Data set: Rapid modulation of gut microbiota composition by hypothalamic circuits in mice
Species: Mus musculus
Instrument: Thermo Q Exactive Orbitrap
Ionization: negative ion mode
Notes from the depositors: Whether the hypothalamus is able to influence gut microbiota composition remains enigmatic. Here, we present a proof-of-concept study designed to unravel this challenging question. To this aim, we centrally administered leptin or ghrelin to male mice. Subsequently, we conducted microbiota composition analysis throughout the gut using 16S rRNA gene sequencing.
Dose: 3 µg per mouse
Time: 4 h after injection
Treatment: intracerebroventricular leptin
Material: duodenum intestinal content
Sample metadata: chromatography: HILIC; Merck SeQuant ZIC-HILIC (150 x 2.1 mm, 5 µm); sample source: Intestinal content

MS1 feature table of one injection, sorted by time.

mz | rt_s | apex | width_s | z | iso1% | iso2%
84.0096 | 107 | 1.8e5 | 23 | - | - | -
425.2181 | 107 | 1.6e5 | 36 | - | - | -
189.0778 | 107 | 1.6e5 | 23 | - | - | -
152.9875 | 110 | 6.5e5 | 10 | - | - | -
213.0411 | 110 | 3.6e5 | 16 | - | - | -
492.2781 | 110 | 3.2e5 | 16 | 1 | 38 | -
133.0519 | 110 | 3.2e5 | 16 | - | - | -
71.0139 | 110 | 3.0e5 | 16 | - | - | -
321.0824 | 110 | 2.5e5 | 16 | - | - | -
418.2269 | 110 | 1.9e5 | 16 | - | - | -
468.2425 | 110 | 1.1e5 | 16 | - | - | -
294.0465 | 113 | 6.6e5 | 13 | - | - | -
374.1644 | 113 | 6.3e5 | 13 | - | - | -
413.1818 | 113 | 5.9e5 | 10 | - | - | -
527.2673 | 113 | 5.0e5 | 16 | - | - | -
629.3344 | 113 | 4.1e5 | 16 | - | - | -
317.0338 | 113 | 4.0e5 | 13 | - | - | -
277.0584 | 113 | 3.4e5 | 13 | - | - | -
416.2114 | 113 | 3.0e5 | 20 | - | - | -
153.0204 | 113 | 2.8e5 | 30 | - | - | -
160.8430 | 113 | 2.0e5 | 16 | - | - | -
127.0413 | 113 | 2.0e5 | 16 | - | - | -
417.2134 | 113 | 2.0e5 | 13 | - | - | -
231.0512 | 113 | 1.9e5 | 16 | - | - | -
348.1855 | 113 | 1.7e5 | 13 | - | - | -
171.0309 | 113 | 1.6e5 | 20 | - | - | -
162.8403 | 113 | 1.6e5 | 16 | - | - | -
543.2619 | 113 | 1.6e5 | 16 | - | - | -
414.1964 | 113 | 1.5e5 | 13 | - | - | -
536.3036 | 113 | 1.4e5 | 20 | - | - | -
360.1850 | 113 | 1.3e5 | 16 | - | - | -
404.1753 | 113 | 8.6e4 | 72 | - | - | -
175.0257 | 116 | 7.4e5 | 20 | - | - | -
362.1643 | 116 | 5.4e5 | 20 | 1 | 30 | -
180.8798 | 116 | 4.4e5 | 13 | - | - | -
223.0096 | 116 | 1.9e5 | 13 | - | - | -
228.0881 | 116 | 1.9e5 | 20 | - | - | -
545.2786 | 116 | 1.9e5 | 16 | - | - | -
517.2831 | 116 | 8.0e4 | 59 | - | - | -
534.2884 | 116 | 7.3e4 | 23 | - | - | -
367.0864 | 120 | 4.8e5 | 16 | - | - | -
227.1041 | 120 | 4.6e5 | 10 | - | - | -
390.1593 | 120 | 4.2e5 | 16 | - | - | -
75.0088 | 120 | 3.5e5 | 16 | - | - | -
385.1867 | 120 | 3.3e5 | 13 | - | - | -
112.9900 | 120 | 1.9e5 | 20 | - | - | -
165.0426 | 120 | 1.3e5 | 46 | - | - | -
124.9893 | 123 | 6.4e5 | 10 | - | - | -
151.0445 | 123 | 3.6e5 | 16 | - | - | -
101.0254 | 123 | 3.5e5 | 23 | - | - | -
478.3171 | 123 | 3.2e5 | 23 | - | - | -
127.0050 | 123 | 3.0e5 | 20 | - | - | -
291.0358 | 123 | 2.9e5 | 16 | - | - | -
888.6788 | 123 | 2.2e5 | 16 | - | - | -
247.0758 | 123 | 2.0e5 | 13 | - | - | -
476.2474 | 123 | 1.9e5 | 20 | - | - | -
157.0152 | 123 | 1.8e5 | 16 | - | - | -
387.1671 | 123 | 8.8e4 | 23 | - | - | -
320.1538 | 123 | 8.0e4 | 26 | - | - | -
114.9915 | 123 | 7.6e4 | 59 | - | - | -
187.0622 | 123 | 7.0e4 | 20 | - | - | -
427.2563 | 123 | 6.9e4 | 20 | - | - | -
483.2592 | 123 | 5.7e4 | 16 | - | - | -
90.9930 | 123 | 5.7e4 | 166 | - | - | -
91.9909 | 123 | 5.6e4 | 16 | - | - | -
249.0252 | 126 | 6.9e5 | 13 | - | - | -
74.0249 | 126 | 5.5e5 | 10 | - | - | -
378.1592 | 126 | 4.7e5 | 16 | 1 | 18 | -
188.0936 | 126 | 4.1e5 | 13 | - | - | -
525.2517 | 126 | 3.3e5 | 16 | 1 | 50 | -
162.0241 | 126 | 2.9e5 | 13 | - | - | -
155.8753 | 126 | 2.3e5 | 20 | - | - | -
117.0570 | 126 | 2.1e5 | 43 | - | - | -
265.0450 | 126 | 1.7e5 | 13 | - | - | -
80.9654 | 126 | 1.4e5 | 23 | - | - | -
352.1257 | 126 | 1.4e5 | 13 | - | - | -
258.0252 | 126 | 1.3e5 | 13 | - | - | -
515.3045 | 126 | 1.2e5 | 20 | - | - | -
383.1713 | 126 | 1.2e5 | 20 | - | - | -
862.6649 | 126 | 8.9e4 | 16 | - | - | -
173.0829 | 126 | 7.2e4 | 26 | - | - | -
402.1589 | 126 | 7.0e4 | 33 | - | - | -
860.6486 | 126 | 6.9e4 | 13 | - | - | -
377.1969 | 130 | 5.9e5 | 13 | - | - | -
532.2436 | 130 | 4.5e5 | 16 | - | - | -
577.3018 | 130 | 2.7e5 | 13 | - | - | -
442.2292 | 130 | 1.8e5 | 16 | - | - | -
445.2440 | 130 | 9.8e4 | 23 | - | - | -
631.3500 | 133 | 3.5e5 | 16 | 1 | 30 | -
277.0862 | 133 | 2.5e5 | 20 | - | - | -
274.1294 | 133 | 1.9e5 | 10 | - | - | -
529.3005 | 133 | 1.6e5 | 13 | - | - | -
149.0288 | 133 | 7.0e4 | 16 | - | - | -
491.2280 | 136 | 4.2e5 | 13 | - | - | -
203.9977 | 136 | 3.6e5 | 10 | - | - | -
349.0024 | 136 | 2.2e5 | 13 | - | - | -
419.2287 | 136 | 2.0e5 | 16 | - | - | -
384.1487 | 136 | 1.5e5 | 33 | - | - | -
318.1381 | 136 | 1.2e5 | 23 | - | - | -
645.3284 | 136 | 8.2e4 | 23 | - | - | -
73.9707 | 136 | 6.7e4 | 65 | - | - | -
469.2448 | 136 | 5.5e4 | 49 | - | - | -
319.1399 | 139 | 5.6e5 | 16 | - | - | -
390.1956 | 139 | 4.5e5 | 20 | 1 | 16 | -
229.1195 | 139 | 4.3e5 | 10 | - | - | -
253.0176 | 139 | 3.7e5 | 13 | - | - | -
442.1905 | 139 | 2.9e5 | 16 | - | - | -
427.2339 | 139 | 2.9e5 | 23 | 1 | 28 | -
249.0075 | 139 | 2.5e5 | 13 | - | - | -
356.1540 | 139 | 2.4e5 | 23 | - | - | -
182.9980 | 139 | 2.4e5 | 43 | - | - | -
379.0858 | 139 | 1.7e5 | 13 | - | - | -
150.9814 | 139 | 1.5e5 | 13 | - | - | -
531.2982 | 139 | 1.5e5 | 36 | - | - | -
173.0465 | 139 | 1.3e5 | 20 | - | - | -
425.1810 | 139 | 1.1e5 | 16 | - | - | -
332.1535 | 139 | 8.8e4 | 16 | - | - | -
248.0233 | 139 | 7.1e4 | 20 | - | - | -
112.9827 | 139 | 6.7e4 | 16 | - | - | -
140.0365 | 139 | 6.1e4 | 156 | - | - | -
126.0321 | 139 | 5.9e4 | 58 | - | - | -
136.0528 | 139 | 4.2e4 | 62 | - | - | -
146.0470 | 143 | 3.6e5 | 13 | - | - | -
276.0725 | 143 | 3.1e5 | 13 | - | - | -
347.1351 | 143 | 2.9e5 | 13 | - | - | -
374.1280 | 143 | 2.5e5 | 16 | - | - | -
232.0652 | 143 | 1.8e5 | 13 | - | - | -
178.0004 | 143 | 1.3e5 | 13 | - | - | -
245.1143 | 143 | 1.3e5 | 13 | - | - | -
503.2141 | 143 | 1.2e5 | 23 | - | - | -
358.1332 | 143 | 1.1e5 | 16 | - | - | -
180.0388 | 143 | 9.3e4 | 13 | - | - | -
191.0210 | 143 | 7.6e4 | 36 | - | - | -
443.2297 | 143 | 7.4e4 | 33 | - | - | -
287.1245 | 143 | 5.8e4 | 13 | - | - | -
259.0755 | 146 | 5.4e5 | 13 | - | - | -
540.3356 | 146 | 5.2e5 | 23 | 1 | 32 | -
271.0471 | 146 | 3.2e5 | 10 | - | - | -
417.2141 | 146 | 3.1e5 | 13 | - | - | -
495.2233 | 146 | 2.7e5 | 13 | - | - | -
376.1798 | 146 | 2.4e5 | 36 | - | - | -
793.5045 | 146 | 2.2e5 | 13 | 1 | 38 | -
369.0650 | 146 | 2.1e5 | 16 | - | - | -
233.0128 | 146 | 1.9e5 | 13 | - | - | -
90.9810 | 146 | 1.5e5 | 49 | - | - | -
357.1779 | 146 | 1.4e5 | 16 | - | - | -
439.0703 | 146 | 1.1e5 | 10 | - | - | -
795.5186 | 146 | 9.6e4 | 13 | - | - | -
169.0153 | 146 | 6.4e4 | 26 | - | - | -
391.1781 | 146 | 5.8e4 | 16 | - | - | -
293.0512 | 149 | 4.0e5 | 16 | - | - | -
445.2080 | 149 | 2.8e5 | 13 | - | - | -
178.9782 | 149 | 2.4e5 | 172 | - | - | -
197.9762 | 149 | 2.2e5 | 13 | - | - | -
223.0576 | 149 | 1.9e5 | 16 | - | - | -
221.0307 | 149 | 1.6e5 | 23 | - | - | -
403.1542 | 149 | 1.5e5 | 13 | - | - | -
196.0388 | 149 | 9.9e4 | 13 | - | - | -
153.0316 | 149 | 5.1e4 | 62 | - | - | -
430.1908 | 149 | 4.2e4 | 46 | - | - | -
379.1391 | 153 | 4.1e5 | 13 | - | - | -
182.9820 | 153 | 3.8e5 | 65 | - | - | -
165.0235 | 153 | 3.2e5 | 10 | - | - | -
182.9968 | 153 | 2.9e5 | 120 | - | - | -
145.0630 | 153 | 2.8e5 | 10 | - | - | -
272.1137 | 153 | 2.7e5 | 13 | - | - | -
413.2183 | 153 | 1.7e5 | 16 | - | - | -
91.9908 | 153 | 1.7e5 | 20 | - | - | -
261.0252 | 153 | 1.6e5 | 13 | - | - | -
79.9567 | 153 | 1.4e5 | 26 | - | - | -
319.0674 | 153 | 1.3e5 | 13 | - | - | -
607.3486 | 153 | 1.1e5 | 16 | - | - | -
389.2183 | 153 | 9.7e4 | 13 | - | - | -
355.1987 | 153 | 8.3e4 | 16 | - | - | -
126.0209 | 153 | 8.2e4 | 32 | - | - | -
191.9948 | 153 | 6.0e4 | 97 | - | - | -
197.0229 | 156 | 7.1e5 | 10 | - | - | -
133.0155 | 156 | 6.3e5 | 13 | - | - | -
133.0519 | 156 | 6.1e5 | 13 | - | - | -
82.9724 | 156 | 5.6e5 | 16 | - | - | -
427.1974 | 156 | 5.4e5 | 16 | 1 | 31 | -
180.0347 | 156 | 4.4e5 | 13 | - | - | -
130.9312 | 156 | 3.8e5 | 13 | - | - | -
83.0255 | 156 | 3.7e5 | 39 | - | - | -
169.0516 | 156 | 3.7e5 | 23 | - | - | -
492.2417 | 156 | 3.4e5 | 29 | 1 | 34 | -
386.1642 | 156 | 3.2e5 | 13 | - | - | -
306.1379 | 156 | 3.1e5 | 13 | - | - | -
401.2041 | 156 | 3.0e5 | 20 | - | - | -
267.0275 | 156 | 2.9e5 | 16 | - | - | -
142.0521 | 156 | 2.9e5 | 16 | - | - | -
140.9973 | 156 | 2.7e5 | 13 | - | - | -
255.0181 | 156 | 2.6e5 | 13 | - | - | -
144.9930 | 156 | 2.5e5 | 39 | - | - | -
212.0241 | 156 | 2.4e5 | 13 | - | - | -
285.0072 | 156 | 2.3e5 | 13 | - | - | -
545.2775 | 156 | 2.2e5 | 20 | - | - | -
103.0048 | 156 | 2.0e5 | 13 | - | - | -
128.0189 | 156 | 2.0e5 | 13 | - | - | -
249.0616 | 156 | 1.9e5 | 13 | - | - | -
